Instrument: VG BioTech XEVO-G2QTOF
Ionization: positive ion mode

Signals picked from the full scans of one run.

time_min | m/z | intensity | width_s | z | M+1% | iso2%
8.31 | 169.979 | 1.3e2 | 3 | - | - | -
8.32 | 140.992 | 1.6e2 | 2 | - | - | -
8.32 | 199.166 | 2.7e2 | 3 | - | - | -
8.32 | 297.243 | 1.8e2 | 2 | - | - | -
8.32 | 111.116 | 3.1e2 | 3 | - | - | -
8.32 | 355.103 | 1.5e2 | 1 | - | - | -
8.33 | 295.231 | 2.0e2 | 2 | - | - | -
8.34 | 156.992 | 1.9e2 | 1 | - | - | -
8.34 | 130.965 | 1.5e2 | 2 | - | - | -
8.34 | 182.961 | 2.0e2 | 2 | - | - | -
8.34 | 186.980 | 2.4e2 | 2 | - | - | -
8.34 | 167.141 | 1.4e2 | 3 | - | - | -
8.34 | 227.204 | 1.4e2 | 1 | - | - | -
8.35 | 148.061 | 2.0e2 | 2 | - | - | -
8.35 | 114.017 | 1.3e2 | 3 | - | - | -
8.35 | 158.003 | 2.8e2 | 2 | - | - | -
8.35 | 295.227 | 2.0e2 | 1 | - | - | -
8.35 | 147.932 | 1.7e2 | 1 | - | - | -
8.35 | 131.533 | 1.5e2 | 2 | - | - | -
8.36 | 156.988 | 1.7e2 | 1 | - | - | -
8.36 | 158.961 | 3.1e2 | 8 | - | - | -
8.36 | 94.046 | 1.8e2 | 4 | - | - | -
8.36 | 190.951 | 1.2e2 | 2 | - | - | -
8.37 | 151.038 | 1.8e2 | 2 | - | - | -
8.37 | 186.977 | 1.8e2 | 2 | - | - | -
8.37 | 213.184 | 1.6e2 | 4 | - | - | -
8.37 | 157.999 | 3.0e2 | 2 | - | - | -
8.37 | 147.076 | 2.1e2 | 2 | - | - | -
8.37 | 169.976 | 1.6e2 | 2 | - | - | -
8.38 | 163.036 | 1.6e2 | 3 | - | - | -
8.38 | 186.957 | 1.3e2 | 9 | - | - | -
8.38 | 139.990 | 2.7e2 | 1 | - | - | -
8.38 | 158.965 | 1.5e2 | 2 | - | - | -
8.39 | 156.987 | 1.3e2 | 2 | - | - | -
8.39 | 279.230 | 2.7e2 | 3 | - | - | -
8.39 | 130.046 | 1.6e2 | 2 | - | - | -
8.40 | 113.015 | 2.6e2 | 3 | - | - | -
8.40 | 199.167 | 2.1e2 | 1 | - | - | -
8.40 | 195.996 | 1.3e2 | 2 | - | - | -
8.40 | 367.148 | 1.5e2 | 1 | 2 | 43 | -
8.40 | 335.192 | 1.3e2 | 2 | - | - | -
8.41 | 353.269 | 3.1e2 | 4 | - | - | -
8.41 | 91.504 | 2.2e2 | 4 | - | - | -
8.41 | 165.981 | 1.4e2 | 1 | - | - | -
8.41 | 130.052 | 1.6e2 | 4 | - | - | -
8.41 | 130.048 | 2.7e2 | 4 | - | - | -
8.41 | 147.931 | 2.3e2 | 5 | - | - | -
8.41 | 158.006 | 2.1e2 | 2 | - | - | -
8.42 | 113.018 | 2.7e2 | 1 | - | - | -
8.42 | 281.247 | 2.5e2 | 1 | - | - | -
8.42 | 295.223 | 1.8e2 | 1 | - | - | -
8.42 | 211.169 | 1.6e2 | 3 | - | - | -
8.42 | 188.959 | 1.4e2 | 3 | - | - | -
8.42 | 149.932 | 1.3e2 | 6 | - | - | -
8.42 | 130.011 | 1.3e2 | 3 | - | - | -
8.42 | 223.988 | 2.4e2 | 6 | - | - | -
8.42 | 91.500 | 2.0e2 | 2 | - | - | -
8.43 | 190.957 | 2.0e2 | 3 | - | - | -
8.46 | 188.957 | 2.2e2 | 3 | - | - | -
8.46 | 153.126 | 1.6e2 | 3 | - | - | -
8.46 | 336.257 | 1.4e2 | 5 | - | - | -
8.46 | 139.988 | 3.1e2 | 6 | - | - | -
8.46 | 106.087 | 1.2e2 | 3 | - | - | -
8.46 | 139.986 | 3.6e2 | 6 | - | - | -
8.46 | 297.239 | 1.7e2 | 3 | - | - | -
8.46 | 85.076 | 1.6e2 | 3 | - | - | -
8.47 | 101.070 | 1.4e2 | 3 | - | - | -
8.47 | 279.231 | 3.1e2 | 3 | - | - | -
8.48 | 355.103 | 1.2e2 | 3 | - | - | -
8.48 | 130.051 | 2.7e2 | 1 | - | - | -
8.48 | 140.997 | 1.5e2 | 3 | - | - | -
8.48 | 158.956 | 2.0e2 | 3 | - | - | -
8.48 | 169.089 | 1.4e2 | 1 | - | - | -
8.49 | 281.251 | 3.3e2 | 5 | - | - | -
8.49 | 110.022 | 2.1e2 | 3 | - | - | -
8.49 | 227.206 | 1.6e2 | 2 | - | - | -
8.49 | 113.014 | 2.5e2 | 1 | - | - | -
8.50 | 158.964 | 2.6e2 | 3 | - | - | -
8.50 | 131.533 | 1.8e2 | 3 | - | - | -
8.50 | 165.982 | 1.6e2 | 2 | - | - | -
8.50 | 149.931 | 1.6e2 | 3 | - | - | -
8.50 | 476.278 | 1.9e2 | 4 | - | - | -
8.50 | 447.252 | 1.4e2 | 1 | - | - | -
8.51 | 163.033 | 2.4e2 | 2 | - | - | -
8.51 | 227.199 | 1.5e2 | 3 | - | - | -
8.52 | 113.018 | 2.5e2 | 6 | - | - | -
8.52 | 130.055 | 1.8e2 | 1 | - | - | -
8.52 | 335.200 | 1.6e2 | 1 | - | - | -
8.52 | 106.086 | 1.2e2 | 2 | - | - | -
8.52 | 295.234 | 1.3e2 | 1 | - | - | -
8.52 | 112.516 | 2.3e2 | 3 | - | - | -
8.53 | 213.150 | 3.4e2 | 4 | - | - | -
8.53 | 476.268 | 1.5e2 | 3 | - | - | -
8.53 | 279.241 | 1.4e2 | 3 | - | - | -
8.54 | 181.121 | 2.4e2 | 2 | - | - | -
8.54 | 186.957 | 1.3e2 | 2 | - | - | -
8.54 | 128.948 | 1.3e2 | 2 | - | - | -
8.54 | 227.194 | 1.4e2 | 2 | - | - | -
8.54 | 279.234 | 2.8e2 | 2 | - | - | -
8.55 | 156.993 | 2.4e2 | 2 | - | - | -
8.55 | 186.979 | 3.0e2 | 2 | - | - | -
8.55 | 132.530 | 1.9e2 | 1 | - | - | -
8.55 | 337.267 | 1.8e2 | 2 | - | - | -
8.56 | 342.299 | 1.5e2 | 2 | - | - | -
8.56 | 279.231 | 3.8e2 | 2 | - | - | -
8.56 | 297.243 | 1.7e2 | 1 | - | - | -
8.56 | 130.010 | 1.6e2 | 1 | - | - | -
8.56 | 140.998 | 1.5e2 | 3 | - | - | -
8.56 | 131.534 | 1.3e2 | 2 | - | - | -
8.57 | 90.504 | 4.3e2 | 2 | - | - | -
8.57 | 148.060 | 1.8e2 | 5 | - | - | -
8.57 | 335.260 | 4.3e2 | 1 | - | - | -
8.57 | 91.504 | 2.5e2 | 3 | - | - | -
8.57 | 163.034 | 1.7e2 | 2 | - | - | -
8.57 | 101.068 | 1.4e2 | 2 | - | - | -
8.57 | 139.985 | 2.7e2 | 4 | - | - | -
8.58 | 199.174 | 1.5e2 | 3 | - | - | -
8.58 | 279.228 | 3.0e2 | 2 | - | - | -
8.58 | 140.993 | 1.6e2 | 5 | - | - | -
8.58 | 169.976 | 1.2e2 | 3 | - | - | -
8.59 | 153.129 | 1.3e2 | 2 | - | - | -
8.59 | 337.268 | 1.3e2 | 2 | - | - | -
8.59 | 112.515 | 1.6e2 | 2 | - | - | -
8.59 | 171.146 | 1.3e2 | 3 | - | - | -
8.60 | 113.018 | 3.6e2 | 3 | - | - | -
8.60 | 156.988 | 2.6e2 | 1 | - | - | -
8.60 | 147.075 | 1.6e2 | 7 | - | - | -
8.60 | 163.039 | 2.4e2 | 3 | - | - | -
8.60 | 353.270 | 1.5e2 | 3 | - | - | -
8.60 | 335.198 | 1.4e2 | 3 | - | - | -
8.60 | 149.936 | 1.3e2 | 3 | - | - | -
8.60 | 147.929 | 1.2e2 | 4 | - | - | -
8.61 | 158.962 | 2.9e2 | 9 | - | - | -
8.61 | 190.958 | 2.0e2 | 6 | - | - | -
8.61 | 94.547 | 1.2e2 | 3 | - | - | -
8.63 | 158.957 | 2.3e2 | 3 | - | - | -
8.63 | 213.183 | 1.4e2 | 3 | - | - | -
8.63 | 151.036 | 1.2e2 | 3 | - | - | -
8.64 | 90.505 | 3.8e2 | 4 | - | - | -
8.65 | 113.015 | 2.5e2 | 7 | - | - | -
8.65 | 182.960 | 1.6e2 | 4 | - | - | -
8.65 | 141.981 | 1.4e2 | 2 | - | - | -
8.65 | 297.244 | 2.6e2 | 5 | - | - | -
8.65 | 112.519 | 2.5e2 | 4 | - | - | -
8.65 | 281.245 | 1.9e2 | 4 | - | - | -
8.65 | 130.007 | 1.6e2 | 6 | - | - | -
8.66 | 476.276 | 1.8e2 | 2 | - | - | -
8.66 | 188.953 | 1.5e2 | 1 | - | - | -
8.66 | 275.202 | 2.4e2 | 2 | - | - | -
8.67 | 114.016 | 1.6e2 | 2 | - | - | -
8.67 | 169.976 | 1.4e2 | 10 | - | - | -
8.67 | 293.207 | 3.8e2 | 2 | - | - | -
8.68 | 91.508 | 2.4e2 | 2 | - | - | -
8.68 | 131.534 | 1.8e2 | 4 | - | - | -
8.68 | 153.124 | 1.5e2 | 1 | - | - | -
8.69 | 111.518 | 3.1e2 | 2 | - | - | -
8.69 | 158.000 | 1.4e2 | 2 | - | - | -
8.69 | 144.983 | 1.4e2 | 2 | - | - | -
8.69 | 297.251 | 1.2e2 | 2 | - | - | -
8.69 | 279.233 | 2.7e2 | 1 | - | - | -
8.69 | 156.986 | 1.7e2 | 1 | - | - | -
8.69 | 143.959 | 1.6e2 | 3 | - | - | -
8.70 | 110.019 | 2.6e2 | 3 | - | - | -
8.70 | 186.986 | 2.3e2 | 1 | - | - | -
8.70 | 335.247 | 1.3e2 | 2 | - | - | -
8.70 | 163.041 | 1.8e2 | 2 | - | - | -
8.70 | 295.226 | 1.5e2 | 4 | - | - | -
8.71 | 140.996 | 1.5e2 | 2 | - | - | -
8.71 | 518.324 | 3.0e2 | 3 | - | - | -
8.71 | 160.983 | 1.2e2 | 2 | - | - | -
8.72 | 518.318 | 3.5e2 | 4 | - | - | -
8.72 | 281.249 | 2.6e2 | 1 | - | - | -
8.72 | 94.044 | 1.2e2 | 1 | - | - | -
8.73 | 131.532 | 1.9e2 | 4 | - | - | -
8.73 | 188.956 | 2.4e2 | 1 | - | - | -
8.73 | 101.070 | 1.5e2 | 2 | - | - | -
8.74 | 156.993 | 2.4e2 | 3 | - | - | -
8.74 | 106.088 | 1.3e2 | 2 | - | - | -
8.75 | 91.503 | 2.9e2 | 2 | - | - | -
8.75 | 130.050 | 2.8e2 | 11 | - | - | -
8.75 | 223.987 | 2.5e2 | 6 | - | - | -
8.75 | 335.260 | 2.0e2 | 2 | - | - | -
8.75 | 158.986 | 1.4e2 | 2 | - | - | -
8.75 | 151.036 | 1.3e2 | 1 | - | - | -
8.75 | 195.994 | 1.2e2 | 5 | - | - | -
8.75 | 190.960 | 2.4e2 | 1 | - | - | -
8.75 | 353.210 | 1.2e2 | 1 | - | - | -
8.75 | 163.038 | 2.3e2 | 7 | - | - | -
8.75 | 157.992 | 1.2e2 | 1 | - | - | -
8.76 | 102.127 | 1.2e2 | 2 | - | - | -
8.76 | 213.189 | 1.2e2 | 1 | - | - | -
8.76 | 132.531 | 1.5e2 | 1 | - | - | -
8.76 | 143.956 | 1.3e2 | 4 | - | - | -
8.77 | 158.001 | 2.5e2 | 3 | - | - | -
8.77 | 188.961 | 1.6e2 | 4 | - | - | -
8.77 | 142.123 | 1.8e2 | 3 | - | - | -
8.77 | 156.989 | 1.6e2 | 4 | - | - | -
8.77 | 121.064 | 1.6e2 | 3 | - | - | -
8.80 | 113.016 | 3.8e2 | 5 | - | - | -
8.80 | 297.241 | 2.4e2 | 4 | - | - | -
8.80 | 128.109 | 1.8e2 | 3 | - | - | -
8.81 | 147.931 | 1.5e2 | 10 | - | - | -
8.82 | 110.019 | 2.3e2 | 6 | - | - | -
8.82 | 188.953 | 1.7e2 | 4 | - | - | -
8.82 | 195.991 | 1.4e2 | 1 | - | - | -
8.82 | 284.907 | 1.5e2 | 3 | - | - | -
8.82 | 227.199 | 2.1e2 | 2 | - | - | -
8.82 | 140.998 | 1.7e2 | 2 | - | - | -
8.83 | 90.507 | 3.9e2 | 6 | - | - | -
8.83 | 131.534 | 1.8e2 | 1 | - | - | -
8.83 | 151.039 | 1.2e2 | 2 | - | - | -
8.83 | 141.982 | 2.1e2 | 5 | - | - | -
8.83 | 130.007 | 1.6e2 | 3 | - | - | -
8.83 | 143.957 | 1.4e2 | 2 | - | - | -
8.83 | 149.930 | 1.2e2 | 6 | - | - | -
8.84 | 140.993 | 1.5e2 | 1 | - | - | -
8.84 | 163.036 | 1.4e2 | 2 | - | - | -
8.84 | 102.129 | 1.3e2 | 4 | - | - | -
8.85 | 223.986 | 2.5e2 | 2 | - | - | -
8.85 | 110.018 | 1.8e2 | 2 | - | - | -
8.85 | 102.034 | 1.5e2 | 3 | - | - | -
8.85 | 176.089 | 1.4e2 | 3 | - | - | -
8.86 | 156.988 | 2.3e2 | 1 | - | - | -
8.86 | 149.932 | 2.1e2 | 3 | - | - | -
8.86 | 94.044 | 1.8e2 | 2 | - | - | -
8.86 | 109.521 | 1.3e2 | 3 | - | - | -
8.86 | 130.009 | 1.8e2 | 1 | - | - | -
8.86 | 112.518 | 3.1e2 | 5 | - | - | -
8.86 | 171.148 | 1.2e2 | 3 | - | - | -
8.87 | 158.964 | 3.0e2 | 9 | - | - | -
8.87 | 227.201 | 1.5e2 | 3 | - | - | -
8.88 | 140.996 | 3.0e2 | 2 | - | - | -
8.88 | 158.004 | 1.8e2 | 10 | - | - | -
8.88 | 190.956 | 2.3e2 | 3 | - | - | -
8.88 | 142.123 | 1.8e2 | 4 | - | - | -
8.88 | 186.985 | 2.8e2 | 3 | - | - | -
8.89 | 131.535 | 1.7e2 | 1 | - | - | -
8.89 | 195.996 | 1.5e2 | 4 | - | - | -
8.89 | 140.993 | 1.7e2 | 1 | - | - | -
8.89 | 141.986 | 1.3e2 | 5 | - | - | -
8.89 | 115.965 | 1.3e2 | 1 | - | - | -
8.90 | 182.961 | 1.5e2 | 5 | - | - | -
8.90 | 91.504 | 1.4e2 | 4 | - | - | -
8.91 | 131.532 | 1.8e2 | 7 | - | - | -
8.91 | 130.050 | 3.2e2 | 3 | - | - | -
8.91 | 158.959 | 2.6e2 | 7 | - | - | -
8.91 | 110.019 | 2.1e2 | 6 | - | - | -
8.91 | 335.202 | 1.8e2 | 2 | - | - | -
8.92 | 284.912 | 1.9e2 | 1 | - | - | -
8.92 | 186.980 | 3.8e2 | 9 | - | - | -
8.92 | 111.523 | 3.7e2 | 2 | - | - | -
8.92 | 279.231 | 2.9e2 | 1 | - | - | -
8.93 | 148.061 | 2.7e2 | 1 | - | - | -
8.93 | 171.149 | 1.4e2 | 1 | - | - | -
8.93 | 153.127 | 1.6e2 | 2 | - | - | -
8.93 | 281.245 | 1.5e2 | 1 | - | - | -
8.93 | 163.040 | 2.5e2 | 3 | - | - | -
8.93 | 147.935 | 1.3e2 | 2 | - | - | -
8.94 | 121.066 | 1.6e2 | 3 | - | - | -
8.94 | 277.214 | 2.7e2 | 4 | - | - | -
8.94 | 195.991 | 1.4e2 | 1 | - | - | -
8.95 | 113.015 | 3.8e2 | 1 | - | - | -
8.95 | 156.991 | 2.1e2 | 3 | - | - | -
8.95 | 130.046 | 2.1e2 | 4 | - | - | -
8.95 | 94.046 | 1.9e2 | 6 | - | - | -
8.95 | 106.085 | 1.7e2 | 5 | - | - | -
8.95 | 151.035 | 1.6e2 | 3 | - | - | -
8.95 | 149.932 | 1.5e2 | 5 | - | - | -
8.98 | 223.986 | 2.0e2 | 5 | - | - | -
8.98 | 130.009 | 1.6e2 | 6 | - | - | -
8.98 | 142.121 | 1.5e2 | 4 | - | - | -
8.98 | 213.186 | 1.4e2 | 4 | - | - | -
8.98 | 297.242 | 2.8e2 | 5 | - | - | -
8.98 | 153.131 | 1.5e2 | 4 | - | - | -
8.98 | 142.124 | 1.4e2 | 3 | - | - | -
8.98 | 335.203 | 1.4e2 | 6 | - | - | -
8.98 | 223.992 | 1.2e2 | 5 | - | - | -
8.99 | 110.021 | 2.1e2 | 7 | - | - | -
8.99 | 171.149 | 2.0e2 | 3 | - | - | -
8.99 | 190.958 | 1.7e2 | 5 | - | - | -
8.99 | 91.505 | 1.6e2 | 4 | - | - | -
8.99 | 281.250 | 1.7e2 | 3 | - | - | -
9.00 | 147.074 | 1.5e2 | 2 | - | - | -
9.00 | 112.518 | 3.3e2 | 2 | - | - | -
9.00 | 130.053 | 1.9e2 | 2 | - | - | -
9.00 | 94.043 | 1.7e2 | 5 | - | - | -
9.01 | 163.036 | 3.6e2 | 2 | - | - | -
9.01 | 141.984 | 1.9e2 | 2 | - | - | -
9.02 | 128.107 | 1.6e2 | 3 | - | - | -
9.02 | 114.016 | 1.5e2 | 2 | - | - | -
9.02 | 277.215 | 1.9e2 | 2 | - | - | -
9.02 | 284.912 | 1.5e2 | 3 | - | - | -
9.02 | 160.980 | 1.3e2 | 1 | - | - | -
9.02 | 158.963 | 2.4e2 | 4 | - | - | -
9.02 | 130.050 | 2.1e2 | 1 | - | - | -
9.02 | 140.995 | 1.9e2 | 2 | - | - | -
9.02 | 158.986 | 1.6e2 | 2 | - | - | -
9.02 | 142.989 | 1.5e2 | 1 | - | - | -
9.03 | 284.918 | 1.2e2 | 2 | - | - | -
9.03 | 113.017 | 3.3e2 | 2 | - | - | -
9.03 | 101.071 | 1.8e2 | 2 | - | - | -
9.04 | 297.237 | 1.5e2 | 3 | - | - | -
9.04 | 108.022 | 1.2e2 | 1 | - | - | -
9.04 | 148.058 | 1.9e2 | 1 | - | - | -
9.04 | 158.002 | 1.4e2 | 4 | - | - | -
9.05 | 156.989 | 1.9e2 | 2 | - | - | -
9.05 | 130.048 | 2.5e2 | 2 | - | - | -
9.05 | 113.020 | 2.3e2 | 2 | - | - | -
9.05 | 142.124 | 1.7e2 | 2 | - | - | -
9.05 | 106.086 | 1.6e2 | 3 | - | - | -
9.05 | 142.119 | 1.2e2 | 1 | - | - | -
9.06 | 149.931 | 1.5e2 | 3 | - | - | -
9.07 | 85.079 | 1.2e2 | 2 | - | - | -
9.07 | 186.981 | 3.1e2 | 3 | - | - | -
9.08 | 284.327 | 3.9e2 | 3 | - | - | -
9.08 | 91.503 | 2.9e2 | 2 | - | - | -
9.08 | 256.914 | 1.2e2 | 4 | - | - | -
9.08 | 130.050 | 2.4e2 | 2 | - | - | -
9.08 | 213.186 | 1.5e2 | 2 | - | - | -
9.08 | 102.033 | 1.4e2 | 5 | - | - | -
9.08 | 101.069 | 1.4e2 | 3 | - | - | -
9.09 | 112.518 | 3.3e2 | 4 | - | - | -
9.09 | 520.349 | 2.4e2 | 2 | - | - | -
9.09 | 479.298 | 2.3e2 | 2 | - | - | -
9.09 | 223.990 | 2.0e2 | 10 | - | - | -
9.09 | 171.148 | 1.4e2 | 2 | - | - | -
9.09 | 227.202 | 1.6e2 | 5 | - | - | -
9.10 | 94.043 | 1.6e2 | 5 | - | - | -
9.10 | 147.933 | 1.5e2 | 1 | - | - | -
9.10 | 99.512 | 1.3e2 | 2 | - | - | -
9.10 | 110.023 | 1.3e2 | 3 | - | - | -
9.10 | 113.021 | 1.3e2 | 1 | - | - | -
9.11 | 158.960 | 2.7e2 | 5 | - | - | -
9.11 | 130.053 | 2.1e2 | 1 | - | - | -
9.11 | 337.261 | 1.3e2 | 4 | - | - | -
9.11 | 147.076 | 1.6e2 | 3 | - | - | -
9.12 | 148.059 | 2.1e2 | 3 | - | - | -
9.12 | 163.039 | 2.9e2 | 4 | - | - | -
9.12 | 521.332 | 2.0e2 | 4 | - | - | -
9.12 | 182.963 | 1.6e2 | 2 | - | - | -
9.12 | 158.001 | 1.5e2 | 4 | - | - | -
9.12 | 109.521 | 1.4e2 | 4 | - | - | -
9.15 | 101.073 | 2.0e2 | 4 | - | - | -
9.15 | 141.981 | 1.4e2 | 3 | - | - | -
9.16 | 110.019 | 1.5e2 | 4 | - | - | -
9.16 | 449.110 | 1.4e2 | 5 | - | - | -
9.17 | 295.225 | 1.3e2 | 4 | - | - | -
9.17 | 279.231 | 3.1e2 | 6 | - | - | -
9.17 | 153.131 | 1.2e2 | 2 | - | - | -
9.18 | 130.050 | 2.6e2 | 2 | - | - | -
9.18 | 200.202 | 2.2e2 | 2 | - | - | -
9.18 | 142.122 | 1.6e2 | 7 | - | - | -
9.19 | 110.022 | 2.6e2 | 1 | - | - | -
9.19 | 255.234 | 1.7e2 | 2 | - | - | -
9.19 | 169.084 | 1.3e2 | 2 | - | - | -
9.19 | 261.220 | 1.3e2 | 3 | - | - | -
9.19 | 279.234 | 2.3e2 | 1 | - | - | -
9.20 | 147.933 | 1.7e2 | 4 | - | - | -
9.20 | 151.035 | 1.5e2 | 3 | - | - | -
9.21 | 353.209 | 1.5e2 | 2 | - | - | -
9.21 | 156.986 | 1.4e2 | 3 | - | - | -
9.21 | 115.964 | 1.3e2 | 4 | - | - | -
9.21 | 139.988 | 4.1e2 | 5 | - | - | -
9.21 | 113.015 | 2.9e2 | 1 | - | - | -
9.21 | 255.229 | 2.1e2 | 2 | - | - | -
9.21 | 101.073 | 1.4e2 | 2 | - | - | -
9.21 | 83.060 | 1.4e2 | 2 | - | - | -
9.22 | 141.985 | 2.3e2 | 1 | - | - | -
9.22 | 163.040 | 3.0e2 | 2 | - | - | -
9.22 | 158.006 | 1.4e2 | 7 | - | - | -
9.23 | 353.263 | 2.0e2 | 1 | - | - | -
9.23 | 130.006 | 1.5e2 | 2 | - | - | -
9.24 | 353.270 | 2.5e2 | 1 | - | - | -
9.24 | 158.003 | 1.3e2 | 2 | - | - | -
9.24 | 447.261 | 2.0e2 | 1 | - | - | -
9.24 | 121.066 | 1.5e2 | 2 | - | - | -
9.24 | 156.992 | 3.2e2 | 2 | - | - | -
9.24 | 91.502 | 2.9e2 | 4 | - | - | -
9.24 | 279.228 | 2.5e2 | 2 | - | - | -
9.24 | 99.512 | 1.2e2 | 2 | - | - | -
9.25 | 114.016 | 1.4e2 | 2 | - | - | -
9.25 | 130.053 | 1.8e2 | 2 | - | - | -
9.25 | 112.522 | 1.3e2 | 2 | - | - | -
9.26 | 335.195 | 1.3e2 | 4 | - | - | -
9.26 | 190.958 | 1.5e2 | 5 | - | - | -
9.26 | 151.036 | 1.2e2 | 3 | - | - | -
9.27 | 297.244 | 2.3e2 | 4 | - | - | -
9.27 | 153.127 | 2.3e2 | 4 | - | - | -
9.27 | 147.930 | 1.9e2 | 6 | - | - | -
9.29 | 483.265 | 1.6e2 | 3 | - | - | -
9.29 | 478.300 | 3.3e2 | 4 | - | - | -
9.29 | 131.533 | 3.2e2 | 5 | - | - | -
9.29 | 291.608 | 2.1e2 | 3 | - | - | -
9.29 | 149.928 | 2.0e2 | 4 | - | - | -
9.32 | 521.227 | 2.2e2 | 3 | - | - | -
9.32 | 199.173 | 1.5e2 | 3 | - | - | -
9.32 | 140.999 | 1.5e2 | 5 | - | - | -
9.32 | 106.085 | 1.2e2 | 7 | - | - | -
9.33 | 312.260 | 4.0e2 | 9 | - | - | -
9.33 | 281.253 | 1.6e2 | 4 | - | - | -
